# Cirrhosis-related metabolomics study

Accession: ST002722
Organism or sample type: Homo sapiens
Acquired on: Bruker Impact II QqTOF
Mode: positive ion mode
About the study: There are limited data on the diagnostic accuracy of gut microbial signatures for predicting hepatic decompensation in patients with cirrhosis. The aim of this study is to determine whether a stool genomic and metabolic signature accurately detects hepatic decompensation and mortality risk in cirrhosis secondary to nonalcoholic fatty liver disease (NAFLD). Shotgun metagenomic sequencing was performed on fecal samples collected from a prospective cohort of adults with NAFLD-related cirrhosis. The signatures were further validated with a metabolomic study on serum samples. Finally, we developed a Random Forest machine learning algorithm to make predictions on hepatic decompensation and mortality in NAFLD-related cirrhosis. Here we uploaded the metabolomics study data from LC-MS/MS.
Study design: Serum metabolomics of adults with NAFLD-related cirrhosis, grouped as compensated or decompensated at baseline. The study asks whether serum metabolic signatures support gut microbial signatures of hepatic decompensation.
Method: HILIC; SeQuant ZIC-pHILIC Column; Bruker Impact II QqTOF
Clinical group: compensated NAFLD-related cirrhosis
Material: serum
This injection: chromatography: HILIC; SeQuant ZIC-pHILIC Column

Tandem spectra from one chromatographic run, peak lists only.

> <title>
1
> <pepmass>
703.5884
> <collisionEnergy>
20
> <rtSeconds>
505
Product m/z | RelativeIntensity
184.079 | 100
703.587 | 58
701.566 | 14
185.083 | 8

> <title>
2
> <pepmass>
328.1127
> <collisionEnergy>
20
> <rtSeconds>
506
Product m/z | RelativeIntensity
134.064 | 100
166.091 | 42
152.077 | 41

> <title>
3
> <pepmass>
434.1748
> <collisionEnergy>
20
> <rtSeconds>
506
Product m/z | RelativeIntensity
168.062 | 100
170.059 | 35
186.073 | 31
159.034 | 19
113.027 | 13
85.032 | 11
258.131 | 9
337.277 | 8
141.022 | 8
169.065 | 7

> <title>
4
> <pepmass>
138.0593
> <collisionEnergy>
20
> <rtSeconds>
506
Product m/z | RelativeIntensity
138.060 | 100

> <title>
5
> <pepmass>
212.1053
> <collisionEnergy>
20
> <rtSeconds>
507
Product m/z | RelativeIntensity
212.100 | 100

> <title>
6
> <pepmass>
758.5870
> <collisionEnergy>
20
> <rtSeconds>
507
Product m/z | RelativeIntensity
184.079 | 100
758.581 | 99

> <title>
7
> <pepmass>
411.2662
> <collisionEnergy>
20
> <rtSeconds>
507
Product m/z | RelativeIntensity
313.282 | 100
155.016 | 93

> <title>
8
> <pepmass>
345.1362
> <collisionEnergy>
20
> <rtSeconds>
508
Product m/z | RelativeIntensity
152.075 | 100
153.078 | 8
328.110 | 5
110.064 | 4
141.022 | 3

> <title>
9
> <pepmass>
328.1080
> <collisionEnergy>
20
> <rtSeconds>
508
Product m/z | RelativeIntensity
152.075 | 100
134.063 | 85

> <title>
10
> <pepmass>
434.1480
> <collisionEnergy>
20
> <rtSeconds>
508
Product m/z | RelativeIntensity
168.062 | 100
170.059 | 37
186.073 | 33
113.026 | 16
159.033 | 15
73.031 | 13
141.023 | 13
85.032 | 13
258.129 | 12
188.072 | 12
155.014 | 10
169.066 | 10
337.279 | 9
131.038 | 9

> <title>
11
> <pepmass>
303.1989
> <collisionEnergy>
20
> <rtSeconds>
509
Product m/z | RelativeIntensity
70.067 | 100
303.196 | 86

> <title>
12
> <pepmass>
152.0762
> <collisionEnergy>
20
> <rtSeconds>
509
Product m/z | RelativeIntensity
152.075 | 100
110.064 | 76

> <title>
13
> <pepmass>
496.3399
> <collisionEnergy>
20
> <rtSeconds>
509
Product m/z | RelativeIntensity
104.110 | 100
184.078 | 95
478.338 | 8
185.081 | 7
86.100 | 6
105.114 | 4

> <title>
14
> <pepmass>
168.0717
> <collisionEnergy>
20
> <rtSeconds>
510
Product m/z | RelativeIntensity
168.074 | 100
120.085 | 95

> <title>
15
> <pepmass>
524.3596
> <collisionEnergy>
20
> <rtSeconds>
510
Product m/z | RelativeIntensity
104.111 | 100
184.078 | 99
522.363 | 38
506.368 | 9
185.080 | 7
105.114 | 5
86.099 | 5

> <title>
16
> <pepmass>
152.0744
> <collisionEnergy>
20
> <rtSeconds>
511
Product m/z | RelativeIntensity
110.063 | 100
152.077 | 41

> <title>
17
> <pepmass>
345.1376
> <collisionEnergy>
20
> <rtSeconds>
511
Product m/z | RelativeIntensity
152.075 | 100
153.079 | 8
141.023 | 5
328.108 | 3

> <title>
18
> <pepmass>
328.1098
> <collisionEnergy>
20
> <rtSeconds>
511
Product m/z | RelativeIntensity
152.075 | 100
134.065 | 10

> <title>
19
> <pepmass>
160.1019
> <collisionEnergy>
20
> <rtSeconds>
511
Product m/z | RelativeIntensity
160.101 | 100
88.079 | 33
114.132 | 11

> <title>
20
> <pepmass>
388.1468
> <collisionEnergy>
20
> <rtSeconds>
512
Product m/z | RelativeIntensity
152.075 | 100
153.079 | 11
328.111 | 10

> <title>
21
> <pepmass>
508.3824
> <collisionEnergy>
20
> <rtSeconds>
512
Product m/z | RelativeIntensity
104.110 | 100
508.385 | 71
184.076 | 31

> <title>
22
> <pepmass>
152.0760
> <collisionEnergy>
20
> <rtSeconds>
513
Product m/z | RelativeIntensity
110.064 | 100
152.075 | 73

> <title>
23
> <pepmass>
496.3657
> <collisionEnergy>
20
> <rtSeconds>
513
Product m/z | RelativeIntensity
184.078 | 100
104.111 | 89
478.339 | 8
86.099 | 7
185.082 | 4
313.278 | 4
105.114 | 3

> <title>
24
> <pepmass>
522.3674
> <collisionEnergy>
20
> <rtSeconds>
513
Product m/z | RelativeIntensity
184.078 | 100
104.110 | 98
522.363 | 57
506.367 | 9
520.348 | 6
185.081 | 5
105.114 | 4
86.100 | 4
258.117 | 3

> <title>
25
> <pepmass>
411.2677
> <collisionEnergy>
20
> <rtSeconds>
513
Product m/z | RelativeIntensity
313.279 | 100
155.014 | 79

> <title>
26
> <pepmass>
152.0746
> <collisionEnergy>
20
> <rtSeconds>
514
Product m/z | RelativeIntensity
110.064 | 100
152.076 | 44
65.042 | 17

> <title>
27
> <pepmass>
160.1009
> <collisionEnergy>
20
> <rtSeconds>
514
Product m/z | RelativeIntensity
160.101 | 100
88.079 | 37
70.067 | 4
102.059 | 3
100.079 | 2
114.133 | 2

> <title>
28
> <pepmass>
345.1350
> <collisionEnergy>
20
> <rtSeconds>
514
Product m/z | RelativeIntensity
152.075 | 100
153.078 | 9
141.022 | 5
328.109 | 4
113.027 | 3
85.031 | 3
110.063 | 3

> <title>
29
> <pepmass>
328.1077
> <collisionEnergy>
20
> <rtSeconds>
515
Product m/z | RelativeIntensity
152.075 | 100
153.078 | 9
85.031 | 7
110.064 | 6
113.027 | 4
141.022 | 4

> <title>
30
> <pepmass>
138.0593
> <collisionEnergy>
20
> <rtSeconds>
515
Product m/z | RelativeIntensity
138.059 | 100
94.068 | 31
92.053 | 22
93.060 | 8
110.064 | 8
65.041 | 8

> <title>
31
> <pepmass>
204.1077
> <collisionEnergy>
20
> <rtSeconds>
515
Product m/z | RelativeIntensity
204.110 | 100
186.099 | 39
88.079 | 36

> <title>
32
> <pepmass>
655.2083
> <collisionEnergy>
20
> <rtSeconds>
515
Product m/z | RelativeIntensity
152.075 | 100
328.108 | 34
153.079 | 9

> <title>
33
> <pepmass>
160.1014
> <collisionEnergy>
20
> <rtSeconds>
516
Product m/z | RelativeIntensity
160.102 | 100
88.079 | 32
102.058 | 3
70.068 | 2
82.068 | 2
89.082 | 2
114.132 | 1
100.079 | 1
73.031 | 1
86.063 | 1

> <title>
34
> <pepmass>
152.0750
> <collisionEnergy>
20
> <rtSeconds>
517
Product m/z | RelativeIntensity
110.064 | 100
152.075 | 61
65.041 | 19
92.052 | 16
93.037 | 13

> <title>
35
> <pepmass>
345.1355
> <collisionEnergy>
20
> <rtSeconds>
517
Product m/z | RelativeIntensity
152.075 | 100
153.078 | 7
141.022 | 4
113.027 | 3

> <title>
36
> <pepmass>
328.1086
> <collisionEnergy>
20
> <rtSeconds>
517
Product m/z | RelativeIntensity
152.075 | 100
153.078 | 9
110.063 | 6
141.022 | 6
85.031 | 5
113.028 | 4
328.109 | 4
73.032 | 3

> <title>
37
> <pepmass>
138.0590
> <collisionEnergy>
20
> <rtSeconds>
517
Product m/z | RelativeIntensity
138.059 | 100
94.069 | 28
92.053 | 23
110.064 | 7
93.061 | 6
65.041 | 5
67.058 | 4
78.037 | 4
79.045 | 3
96.048 | 3

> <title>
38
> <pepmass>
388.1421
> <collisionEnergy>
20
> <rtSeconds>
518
Product m/z | RelativeIntensity
152.075 | 100
153.078 | 9
328.108 | 8

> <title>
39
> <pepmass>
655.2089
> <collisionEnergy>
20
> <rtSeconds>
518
Product m/z | RelativeIntensity
152.075 | 100
328.109 | 33
153.078 | 9
329.111 | 6
655.208 | 6

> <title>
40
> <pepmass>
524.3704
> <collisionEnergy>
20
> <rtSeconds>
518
Product m/z | RelativeIntensity
184.079 | 100
104.111 | 98
522.363 | 37
506.369 | 10
185.081 | 5
86.100 | 5
105.114 | 5

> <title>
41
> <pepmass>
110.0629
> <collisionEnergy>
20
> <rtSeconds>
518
Product m/z | RelativeIntensity
110.064 | 100

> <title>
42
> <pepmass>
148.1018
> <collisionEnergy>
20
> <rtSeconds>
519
Product m/z | RelativeIntensity
100.079 | 100
82.068 | 51

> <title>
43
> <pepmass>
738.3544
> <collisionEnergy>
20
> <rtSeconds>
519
Product m/z | RelativeIntensity
152.075 | 100
328.109 | 51
393.247 | 41
738.365 | 17

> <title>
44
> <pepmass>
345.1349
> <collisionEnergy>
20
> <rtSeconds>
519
Product m/z | RelativeIntensity
152.075 | 100
153.078 | 7
141.023 | 3

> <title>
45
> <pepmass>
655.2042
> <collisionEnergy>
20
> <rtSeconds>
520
Product m/z | RelativeIntensity
152.075 | 100
328.108 | 38
153.078 | 9
329.110 | 6
655.208 | 5
479.173 | 3

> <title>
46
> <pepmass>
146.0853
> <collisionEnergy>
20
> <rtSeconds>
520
Product m/z | RelativeIntensity
100.079 | 100
82.068 | 64
146.086 | 46
144.106 | 17
102.095 | 8

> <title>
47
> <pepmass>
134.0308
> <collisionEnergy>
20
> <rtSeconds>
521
Product m/z | RelativeIntensity
88.025 | 100
134.030 | 16

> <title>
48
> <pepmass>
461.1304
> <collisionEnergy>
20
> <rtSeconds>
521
Product m/z | RelativeIntensity
152.075 | 100
134.031 | 52
328.110 | 16
153.078 | 7
138.061 | 7
88.024 | 6

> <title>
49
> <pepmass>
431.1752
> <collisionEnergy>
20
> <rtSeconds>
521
Product m/z | RelativeIntensity
104.074 | 100
105.077 | 5

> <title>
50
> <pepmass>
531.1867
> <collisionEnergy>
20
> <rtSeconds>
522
Product m/z | RelativeIntensity
204.092 | 100
186.080 | 38
126.060 | 25

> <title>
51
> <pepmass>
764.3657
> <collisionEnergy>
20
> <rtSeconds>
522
Product m/z | RelativeIntensity
152.075 | 100
328.110 | 33
417.247 | 15
419.262 | 13
761.591 | 12
764.365 | 12
337.279 | 11
762.353 | 9
